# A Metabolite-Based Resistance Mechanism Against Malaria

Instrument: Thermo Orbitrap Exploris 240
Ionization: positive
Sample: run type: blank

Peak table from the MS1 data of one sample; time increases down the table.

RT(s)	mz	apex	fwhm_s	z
807	214.1798	1.1e4	57	-
807	409.3712	1.1e4	13	-
808	240.1438	9.6e3	13	-
810	111.5189	1.4e4	21	-
810	101.0707	1.1e4	65	-
810	257.2220	1.1e4	44	-
810	178.0352	1.1e4	24	-
810	267.1797	1.1e4	9	-
810	306.8939	1.1e4	27	-
811	106.0860	1.5e4	119	-
811	146.1173	1.1e4	7	-
812	251.0407	7.5e4	6	-
812	346.9889	2.2e4	7	-
812	305.9624	1.9e4	6	-
812	250.0443	1.7e4	5	-
812	760.2186	1.4e4	46	-
812	350.0002	1.1e4	6	-
812	248.0416	4.1e4	6	-
812	293.0088	2.4e4	6	-
812	328.0183	2.2e4	6	-
812	368.9707	1.8e4	5	-
812	248.0479	1.5e4	6	-
812	365.3449	1.2e4	15	-
812	304.9645	1.1e4	6	-
812	308.9826	1.0e4	5	-
812	310.2301	1.0e4	16	-
813	254.1594	1.7e4	153	-
813	170.0961	1.1e4	13	-
813	282.2787	1.0e4	8	-
814	329.0047	1.2e4	16	-
815	890.7041	3.0e4	8	-
816	153.1383	1.1e4	67	-
816	314.1805	1.0e4	45	-
817	324.2375	1.3e4	58	-
817	227.1222	1.2e4	100	-
817	172.1693	1.1e4	92	-
819	198.1485	1.2e4	178	-
819	370.2793	1.0e4	9	-
819	297.8631	1.0e4	6	-
819	218.9778	1.0e4	6	-
819	448.3626	1.0e4	23	-
820	218.2223	3.2e4	39	-
820	327.0076	1.1e4	19	-
820	377.2284	9.8e3	15	-
821	797.1063	2.4e4	11	-
821	142.1224	1.0e4	23	-
821	464.3573	1.0e4	9	-
822	841.2766	1.7e4	10	-
822	681.4821	1.3e4	14	-
822	185.1839	1.1e4	19	-
823	155.1064	1.6e4	275	-
823	79.0210	1.1e4	42	-
823	133.0969	1.2e4	8	-
823	223.1537	1.1e4	52	-
823	101.0595	1.1e4	28	-
824	132.0653	1.5e4	296	-
824	235.1536	1.2e4	51	-
824	199.0008	9.8e3	24	-
825	280.2630	1.1e4	17	-
825	200.1641	1.1e4	17	-
826	307.8923	1.6e4	44	-
826	145.1697	1.1e4	66	-
827	857.2672	2.2e4	13	-
827	186.1122	1.2e4	13	-
827	354.9315	9.9e3	25	-
828	290.1958	1.0e4	20	-
829	312.2375	1.0e4	29	-
830	857.5679	2.1e4	13	-
830	100.9667	1.3e4	79	-
830	841.2208	1.2e4	11	-
830	177.1132	1.2e4	95	-
830	282.2212	1.0e4	6	-
830	395.3555	1.0e4	28	-
830	332.2063	1.0e4	12	-
833	426.3057	1.2e4	13	-
833	282.9045	1.1e4	23	-
833	527.4339	1.0e4	15	-
833	330.2634	9.9e3	34	-
834	76.0940	9.8e3	10	-
834	173.1645	9.7e3	26	-
834	890.8228	2.4e4	15	-
834	382.2794	1.0e4	7	-
834	204.2067	9.6e3	18	-
835	331.2087	1.2e4	87	-
835	170.0961	1.1e4	27	-
835	266.9377	1.0e4	30	-
837	257.2219	1.1e4	5	-
837	377.2285	1.1e4	21	-
837	345.2308	1.0e4	9	-
838	98.0598	1.5e4	225	-
838	318.2270	1.1e4	63	-
838	384.3102	1.1e4	67	-
838	144.1017	1.1e4	43	-
839	185.9775	1.1e4	26	-
840	890.7639	2.3e4	17	-
840	797.2103	1.7e4	23	-
840	332.8729	1.1e4	47	-
840	236.9566	1.0e4	20	-
841	890.9404	1.5e4	6	-
841	681.4825	1.2e4	28	-
